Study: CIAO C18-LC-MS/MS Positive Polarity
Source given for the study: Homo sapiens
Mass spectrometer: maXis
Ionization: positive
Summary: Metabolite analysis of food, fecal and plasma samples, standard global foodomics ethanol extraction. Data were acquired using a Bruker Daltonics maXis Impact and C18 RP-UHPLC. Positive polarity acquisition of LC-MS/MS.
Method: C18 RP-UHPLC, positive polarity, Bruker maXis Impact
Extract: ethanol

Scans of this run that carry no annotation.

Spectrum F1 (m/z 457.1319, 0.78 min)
121.1005 = 1, 146.0592 = 2, 192.0040 = 6, 193.0112 = 1, 209.0769 = 2, 211.0940 = 2, 217.0972 = 1, 219.9742 = 1, 230.0444 = 2, 249.1092 = 2, 251.1227 = 2, 252.0224 = 4, 253.1389 = 3, 267.1206 = 3, 269.1355 = 2, 295.0812 = 12, 347.1040 = 2, 455.1110 = 4, 457.1320 = 100

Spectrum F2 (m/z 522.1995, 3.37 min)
110.0713 = 100, 111.0744 = 8, 120.0768 = 5, 156.0777 = 9, 166.0600 = 7, 251.1225 = 4, 253.1049 = 4, 267.1205 = 8, 269.1315 = 12, 270.1295 = 7, 279.1217 = 5, 295.1139 = 7, 295.1525 = 5, 315.1361 = 6, 357.1426 = 7, 417.1570 = 4, 435.1676 = 10, 448.1952 = 6, 450.2124 = 6, 463.1616 = 5, 476.1859 = 6, 477.1986 = 6, 480.1889 = 7, 494.2049 = 11, 495.2107 = 5, 504.1898 = 6, 505.1869 = 5, 522.1980 = 76

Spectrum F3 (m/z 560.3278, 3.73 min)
72.0817 = 34, 89.0609 = 40, 111.0439 = 46, 131.0694 = 38, 133.0869 = 92, 136.0756 = 100, 157.0751 = 37, 177.0547 = 36, 177.0892 = 30, 177.1113 = 32, 199.1010 = 39, 209.0815 = 31, 219.0979 = 33, 251.1313 = 34, 269.1281 = 32, 277.1468 = 39, 295.1165 = 37, 305.1240 = 29, 317.0985 = 33, 329.1551 = 50, 343.1210 = 32, 345.1523 = 47, 361.1242 = 42, 371.2084 = 50, 393.1338 = 37, 496.2402 = 33, 543.3004 = 39, 558.2351 = 33

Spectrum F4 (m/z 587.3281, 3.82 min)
89.0596 = 13, 99.0447 = 9, 123.0434 = 13, 133.0871 = 18, 137.0546 = 8, 155.0715 = 9, 177.1111 = 10, 181.0825 = 11, 182.0835 = 12, 183.0625 = 8, 193.0844 = 10, 197.0744 = 11, 209.0807 = 23, 243.1385 = 8, 255.1255 = 8, 267.1194 = 8, 279.1227 = 15, 295.1088 = 9, 309.1271 = 8, 329.1522 = 35, 330.1580 = 10, 341.1564 = 18, 345.1147 = 8, 345.1537 = 12, 357.1505 = 10, 558.0123 = 38, 585.2888 = 100, 587.3323 = 9

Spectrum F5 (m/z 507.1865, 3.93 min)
95.0498 = 6, 121.0296 = 12, 133.0656 = 5, 151.0393 = 15, 159.0788 = 17, 160.0851 = 6, 193.0491 = 5, 213.0900 = 8, 237.1141 = 6, 241.0847 = 22, 242.0914 = 8, 251.1234 = 5, 265.0857 = 23, 266.0883 = 5, 267.1049 = 5, 280.0719 = 5, 281.1240 = 5, 282.0854 = 5, 283.0975 = 100, 284.1012 = 22, 285.1031 = 4, 307.1497 = 4, 309.1132 = 44, 310.1147 = 17, 325.1051 = 9, 327.1240 = 14, 328.1310 = 6, 414.3382 = 6

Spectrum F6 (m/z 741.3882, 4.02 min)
89.0593 = 1, 741.3875 = 100

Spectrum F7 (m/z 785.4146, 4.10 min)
89.0599 = 1, 111.0456 = 1, 133.0841 = 1, 137.0614 = 1, 221.1363 = 1, 225.0753 = 1, 245.0485 = 1, 267.1210 = 1, 565.1125 = 1, 765.4348 = 1, 785.4141 = 100

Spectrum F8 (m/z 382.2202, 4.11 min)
89.0600 = 7, 124.0773 = 10, 133.0836 = 5, 180.1012 = 100, 181.1051 = 11, 183.1479 = 5, 251.0780 = 6, 303.1694 = 8, 380.0744 = 6

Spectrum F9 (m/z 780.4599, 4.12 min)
89.0604 = 70, 133.0855 = 100, 155.0686 = 55, 173.0785 = 44, 175.0965 = 32, 177.1113 = 41, 181.0485 = 31, 182.0815 = 31, 208.0965 = 29, 209.0797 = 47, 211.0938 = 26, 237.1099 = 26, 245.0455 = 31, 283.1830 = 28, 287.1442 = 29, 303.1452 = 28, 305.1539 = 35, 329.1566 = 40, 349.1788 = 28, 359.1617 = 30, 387.1986 = 60, 389.1454 = 29, 397.1972 = 28, 403.1952 = 38, 445.1964 = 33, 763.4305 = 59, 764.4187 = 44, 780.4596 = 32

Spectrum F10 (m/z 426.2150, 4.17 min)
99.0415 = 8, 123.0421 = 13, 123.0810 = 9, 133.0850 = 7, 165.0507 = 9, 179.1052 = 7, 195.1074 = 8, 209.0797 = 12, 239.0837 = 6, 248.1027 = 7, 257.1277 = 8, 258.1118 = 10, 267.1224 = 11, 281.1360 = 8, 283.1086 = 6, 302.1556 = 9, 303.1112 = 11, 305.1189 = 7, 311.1505 = 7, 347.1661 = 7, 349.1869 = 10, 382.1314 = 6, 384.1604 = 7, 391.1917 = 7, 393.2155 = 14, 423.2155 = 9, 424.2206 = 7, 426.2138 = 100

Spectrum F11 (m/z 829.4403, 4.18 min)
89.0608 = 3, 123.0404 = 2, 133.0869 = 2, 138.0641 = 2, 147.0447 = 4, 182.0768 = 2, 207.0632 = 2, 353.1108 = 2, 359.1127 = 4, 403.1842 = 2, 413.1212 = 5, 413.2148 = 2, 415.2132 = 2, 441.1497 = 8, 442.1503 = 3, 471.2233 = 2, 482.1597 = 2, 501.2340 = 3, 527.2411 = 2, 829.4399 = 100

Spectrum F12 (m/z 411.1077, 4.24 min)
151.0384 = 16, 190.0626 = 4, 253.0851 = 5, 281.0808 = 5, 309.0759 = 100, 310.0789 = 21, 323.0919 = 20, 324.0952 = 5, 350.0797 = 6, 351.0865 = 15, 352.0928 = 4

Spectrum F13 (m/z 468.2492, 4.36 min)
271.1463 = 5, 285.1597 = 18, 286.1638 = 5, 343.1646 = 26, 344.1734 = 100, 345.1220 = 6, 345.1755 = 27, 346.1269 = 4, 468.2481 = 10

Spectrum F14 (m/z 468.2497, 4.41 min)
271.1463 = 4, 285.1607 = 20, 286.1617 = 5, 343.1648 = 16, 344.1728 = 100, 345.1766 = 24, 468.2487 = 8

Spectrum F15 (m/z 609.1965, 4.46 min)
151.0379 = 13, 171.0433 = 10, 267.1015 = 13, 295.0966 = 100, 295.1453 = 5, 296.0994 = 18, 297.1136 = 5, 323.0920 = 52, 324.0992 = 11, 344.1508 = 5, 358.1542 = 11, 359.1601 = 76, 360.1635 = 13, 447.1401 = 6, 464.2215 = 15, 465.2176 = 9, 466.2274 = 5, 471.1436 = 54, 472.1468 = 20, 482.2288 = 16, 483.2350 = 6, 489.1541 = 10, 513.1554 = 15, 514.1552 = 5, 537.1575 = 6, 555.1671 = 14, 589.3043 = 9, 607.3128 = 7

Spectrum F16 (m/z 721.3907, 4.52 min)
87.0445 = 3, 89.0606 = 9, 123.0433 = 4, 133.0867 = 13, 137.0559 = 2, 147.0435 = 5, 177.1120 = 9, 181.0496 = 2, 197.0782 = 2, 209.0778 = 3, 221.1353 = 3, 271.1096 = 2, 305.1539 = 4, 349.1809 = 4, 357.1516 = 3, 381.1894 = 3, 393.2104 = 4, 437.2356 = 4, 472.2073 = 24, 473.2100 = 9, 481.2605 = 5, 525.2852 = 5, 595.2907 = 3, 596.2794 = 3, 718.3831 = 10, 718.8867 = 8, 719.3820 = 7, 721.3896 = 100

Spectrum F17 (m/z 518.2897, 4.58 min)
123.0415 = 9, 123.0809 = 5, 137.0612 = 4, 179.0690 = 6, 180.0995 = 7, 209.0799 = 6, 223.0953 = 5, 237.1103 = 6, 255.1208 = 5, 398.3419 = 100, 399.3468 = 30, 437.2460 = 6, 481.2615 = 8, 516.2693 = 4, 518.2906 = 37

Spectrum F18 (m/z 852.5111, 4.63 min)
97.0262 = 1, 137.0570 = 1, 151.0749 = 1, 166.0880 = 1, 177.1167 = 1, 181.0826 = 1, 223.0968 = 1, 303.1711 = 1, 329.1574 = 1, 343.1714 = 2, 430.3319 = 8, 431.3373 = 2, 432.3342 = 1, 439.1787 = 1, 443.2215 = 1, 448.3416 = 3, 457.2459 = 1, 459.1762 = 1, 461.2398 = 1, 477.1310 = 1, 481.2624 = 1, 505.2256 = 1, 550.1544 = 1, 591.3126 = 2, 594.3469 = 1, 629.2584 = 1, 810.4436 = 1, 852.5100 = 100

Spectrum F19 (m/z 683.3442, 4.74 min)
209.0797 = 5, 435.1924 = 100, 436.1956 = 29, 486.2366 = 4, 559.2676 = 5, 683.3442 = 47

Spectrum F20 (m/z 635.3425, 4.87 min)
357.1453 = 8, 387.1918 = 100, 388.1962 = 19, 389.1948 = 4, 464.2184 = 18, 465.2234 = 21, 466.2287 = 7, 510.2610 = 11, 511.2654 = 14, 589.3025 = 7, 590.3079 = 4

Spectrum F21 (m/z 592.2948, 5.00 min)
255.2109 = 16, 330.0946 = 4, 343.1652 = 100, 344.1698 = 26, 412.3228 = 4, 416.2956 = 5, 434.3057 = 8, 466.2324 = 10, 467.2383 = 9, 485.2343 = 8, 514.2602 = 7, 532.2709 = 26, 533.2713 = 9, 534.2795 = 4, 592.2953 = 17

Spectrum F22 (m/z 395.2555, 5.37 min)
70.0647 = 3, 93.0719 = 4, 97.0659 = 5, 101.0603 = 3, 109.0668 = 3, 111.0809 = 4, 113.0598 = 2, 121.1013 = 3, 123.0803 = 5, 135.1146 = 4, 139.0770 = 4, 153.0213 = 3, 161.1327 = 4, 163.0719 = 4, 163.1083 = 2, 169.0862 = 3, 173.0966 = 2, 173.1341 = 3, 180.1104 = 3, 181.0853 = 2, 209.0778 = 7, 223.0972 = 3, 265.1104 = 4, 267.1232 = 3, 272.1259 = 3, 393.1849 = 5, 393.2213 = 5, 395.2560 = 100

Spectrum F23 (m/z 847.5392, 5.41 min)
339.2690 = 11, 355.2631 = 4, 357.2792 = 100, 358.2824 = 27

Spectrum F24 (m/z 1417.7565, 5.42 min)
339.2674 = 6, 357.2789 = 100, 358.2827 = 26, 373.2747 = 5, 375.2889 = 20, 376.2939 = 4

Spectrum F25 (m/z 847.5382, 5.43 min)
339.2690 = 11, 357.2791 = 100, 358.2826 = 27

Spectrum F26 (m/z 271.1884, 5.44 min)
79.0562 = 6, 85.0270 = 5, 93.0704 = 6, 105.0732 = 8, 107.0854 = 6, 109.0659 = 7, 111.0411 = 7, 111.0782 = 6, 113.0607 = 15, 115.0754 = 8, 117.0689 = 7, 119.0876 = 7, 121.1031 = 6, 123.0812 = 11, 125.0914 = 5, 133.0996 = 9, 135.1160 = 7, 137.0592 = 8, 137.0973 = 6, 139.0095 = 7, 139.1103 = 9, 145.1045 = 7, 149.1313 = 7, 153.0542 = 6, 169.0892 = 5, 177.0920 = 6, 193.1230 = 7, 271.1891 = 100

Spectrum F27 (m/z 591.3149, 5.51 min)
97.0648 = 8, 123.0407 = 6, 124.0747 = 5, 137.0578 = 12, 165.0531 = 5, 180.1019 = 40, 181.0827 = 8, 181.1037 = 9, 197.0774 = 9, 237.1115 = 6, 255.1189 = 6, 287.0918 = 10, 289.1560 = 11, 293.1382 = 6, 295.1512 = 5, 297.1628 = 7, 301.1539 = 13, 303.1722 = 44, 304.1730 = 6, 329.1635 = 5, 343.1653 = 100, 344.1674 = 17, 345.1632 = 7, 466.2332 = 11, 467.2460 = 7, 589.2770 = 5, 589.3198 = 6, 591.3183 = 21

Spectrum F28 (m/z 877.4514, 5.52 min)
123.0811 = 6, 181.0860 = 5, 209.0817 = 4, 211.0931 = 4, 235.1317 = 3, 237.1098 = 3, 255.1232 = 6, 295.1494 = 5, 329.1578 = 4, 357.1615 = 4, 415.1906 = 5, 425.2240 = 3, 431.1918 = 6, 441.2239 = 3, 443.2184 = 4, 464.2187 = 4, 469.2352 = 3, 517.2624 = 3, 587.2847 = 7, 628.2853 = 3, 629.2967 = 64, 630.2998 = 27, 631.3049 = 14, 752.3539 = 9, 753.3711 = 11, 754.3696 = 7, 875.4315 = 5, 877.4504 = 100

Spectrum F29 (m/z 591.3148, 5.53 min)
97.0649 = 6, 123.0419 = 13, 123.0812 = 7, 137.0578 = 15, 139.0738 = 7, 151.0405 = 7, 165.0511 = 7, 180.1026 = 36, 181.0846 = 16, 195.1003 = 9, 237.1096 = 6, 255.1179 = 6, 287.0920 = 22, 289.1545 = 35, 301.1538 = 9, 303.1721 = 16, 304.1693 = 6, 305.1007 = 7, 327.1472 = 7, 343.1652 = 100, 344.1681 = 30, 345.1471 = 7, 464.2172 = 11, 465.2271 = 10, 466.2353 = 8, 467.2430 = 8, 468.2386 = 7, 591.3149 = 21

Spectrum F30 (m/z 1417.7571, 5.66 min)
339.2668 = 6, 357.2791 = 100, 358.2826 = 23, 375.2896 = 24, 376.2929 = 6, 767.5817 = 7, 847.5405 = 5, 865.5490 = 5

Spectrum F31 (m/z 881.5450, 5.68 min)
339.2698 = 5, 355.2630 = 33, 356.2668 = 10, 357.2789 = 61, 358.2832 = 17, 373.2737 = 100, 374.2772 = 24, 375.2856 = 5

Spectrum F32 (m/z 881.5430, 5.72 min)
97.0655 = 5, 137.0925 = 5, 139.0741 = 6, 197.0804 = 11, 209.0813 = 7, 211.0955 = 4, 253.1045 = 4, 255.1230 = 7, 267.1207 = 8, 337.2498 = 5, 339.2682 = 10, 355.2639 = 43, 356.2674 = 15, 357.2806 = 55, 358.2835 = 18, 359.2852 = 4, 373.2735 = 100, 374.2763 = 25, 375.2828 = 7, 391.2824 = 6, 409.2094 = 5, 413.1799 = 4, 477.2294 = 4, 499.2689 = 6, 622.0356 = 4, 879.4489 = 7

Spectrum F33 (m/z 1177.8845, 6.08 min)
267.1223 = 6, 269.1350 = 4, 339.2697 = 6, 357.2784 = 100, 358.2838 = 16, 359.2894 = 5, 375.2880 = 15, 376.2956 = 8, 622.0311 = 15

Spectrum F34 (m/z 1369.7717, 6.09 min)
323.2739 = 6, 341.2839 = 13, 359.2947 = 100, 360.2984 = 25, 699.5723 = 6, 717.5811 = 6

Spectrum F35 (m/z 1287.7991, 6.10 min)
339.2693 = 7, 341.2837 = 4, 357.2790 = 100, 358.2820 = 27, 359.2940 = 29, 360.2982 = 9, 375.2894 = 10

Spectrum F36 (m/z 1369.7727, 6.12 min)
323.2739 = 7, 341.2846 = 12, 359.2948 = 100, 360.2982 = 27, 699.5720 = 7, 717.5809 = 6

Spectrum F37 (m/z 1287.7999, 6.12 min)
339.2685 = 8, 357.2792 = 100, 358.2823 = 27, 359.2935 = 31, 360.2983 = 6, 375.2893 = 9

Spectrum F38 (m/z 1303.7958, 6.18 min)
309.2589 = 6, 355.2641 = 20, 357.2792 = 34, 358.2832 = 9, 371.2586 = 6, 373.2745 = 58, 374.2777 = 17, 375.2890 = 10, 389.2703 = 7, 391.2848 = 100, 392.2885 = 30

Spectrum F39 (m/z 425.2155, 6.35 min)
95.0850 = 5, 237.1096 = 4, 254.2481 = 24, 285.2428 = 100, 286.2461 = 24

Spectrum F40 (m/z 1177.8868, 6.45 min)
339.2686 = 7, 357.2796 = 100, 358.2826 = 33, 359.2857 = 4, 375.2897 = 24, 376.2933 = 7, 767.5828 = 4, 785.5929 = 22, 786.5967 = 12

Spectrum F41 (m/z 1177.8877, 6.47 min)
339.2688 = 12, 357.2798 = 100, 358.2828 = 50, 359.2859 = 6, 375.2898 = 32, 376.2932 = 9, 767.5833 = 5, 785.5933 = 25, 786.5964 = 13

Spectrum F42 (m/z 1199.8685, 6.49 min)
413.2666 = 4, 415.2826 = 100, 416.2857 = 26, 417.2882 = 4, 433.2929 = 5, 807.5737 = 16, 808.5776 = 9

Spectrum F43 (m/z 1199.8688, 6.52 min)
415.2822 = 100, 416.2856 = 25, 417.2894 = 4, 433.2936 = 5, 807.5737 = 16, 808.5775 = 10

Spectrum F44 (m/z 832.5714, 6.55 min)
268.2647 = 4, 299.2584 = 100, 300.2619 = 20, 357.2800 = 18, 358.2845 = 6, 379.2264 = 5, 383.3308 = 13, 384.3349 = 5, 401.3417 = 9, 422.2670 = 20, 423.2703 = 4, 440.2776 = 76, 441.2809 = 19

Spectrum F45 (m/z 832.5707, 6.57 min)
191.1797 = 22, 203.1800 = 15, 249.1850 = 10, 268.2647 = 6, 299.2585 = 100, 300.2629 = 22, 339.2697 = 4, 357.2787 = 40, 358.2845 = 12, 379.2257 = 9, 383.3312 = 12, 401.3402 = 10, 422.2668 = 28, 423.2723 = 6, 439.3576 = 28, 440.2775 = 94, 440.3612 = 6, 441.2828 = 18

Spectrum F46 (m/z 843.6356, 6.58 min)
311.2593 = 7, 357.2798 = 16, 397.3105 = 100, 398.3154 = 30, 399.3166 = 5, 415.3203 = 57, 416.3242 = 18, 452.2787 = 7

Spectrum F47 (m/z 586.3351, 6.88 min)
97.0642 = 9, 99.0447 = 13, 122.0610 = 10, 123.0419 = 22, 123.0793 = 15, 137.0578 = 12, 140.0702 = 18, 158.0818 = 46, 176.0917 = 23, 181.0828 = 10, 183.0623 = 9, 197.0790 = 13, 209.0793 = 13, 251.0862 = 6, 255.1209 = 14, 267.1203 = 10, 283.1151 = 8, 294.0761 = 6, 311.1451 = 8, 313.2753 = 100, 314.2768 = 24, 327.1425 = 6, 327.1714 = 7, 329.1589 = 7, 341.1573 = 7, 514.2943 = 12, 532.3022 = 16, 558.0222 = 11

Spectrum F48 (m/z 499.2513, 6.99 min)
97.0640 = 5, 104.1070 = 20, 109.0637 = 5, 111.0433 = 5, 123.0421 = 15, 123.0799 = 9, 124.9986 = 5, 137.0579 = 10, 139.0713 = 8, 165.0904 = 5, 177.0895 = 8, 179.1051 = 9, 181.0849 = 17, 184.0733 = 100, 185.0779 = 7, 193.0841 = 7, 197.0771 = 9, 209.0798 = 13, 223.0953 = 11, 235.1308 = 6, 237.1120 = 9, 251.1227 = 6, 253.1083 = 8, 255.1186 = 7, 267.1208 = 5, 313.2763 = 6, 496.3420 = 14, 497.3422 = 8

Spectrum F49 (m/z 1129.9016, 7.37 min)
323.2737 = 4, 341.2841 = 14, 359.2948 = 100, 360.2981 = 27

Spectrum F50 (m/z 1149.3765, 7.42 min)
341.2859 = 5, 357.2796 = 6, 359.2945 = 41, 360.2974 = 11, 399.2877 = 100, 400.2906 = 20, 557.4127 = 7, 557.9125 = 4, 736.5535 = 4, 737.0602 = 5, 755.5295 = 16, 756.5342 = 8, 773.5402 = 7, 774.5460 = 4

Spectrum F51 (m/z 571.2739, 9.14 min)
121.0630 = 27, 123.0416 = 100, 123.0796 = 43, 137.0574 = 38, 139.0742 = 26, 179.0691 = 27, 181.0836 = 66, 183.0624 = 31, 193.0843 = 29, 195.0979 = 33, 197.0780 = 39, 209.0790 = 54, 223.0955 = 50, 235.1292 = 23, 237.1115 = 37, 239.0888 = 27, 251.0910 = 28, 251.1255 = 33, 253.1031 = 33, 255.1196 = 53, 267.1200 = 34, 311.1468 = 31, 313.1631 = 34, 323.1445 = 23, 325.1601 = 29, 329.1559 = 66, 367.1731 = 29, 569.2974 = 34
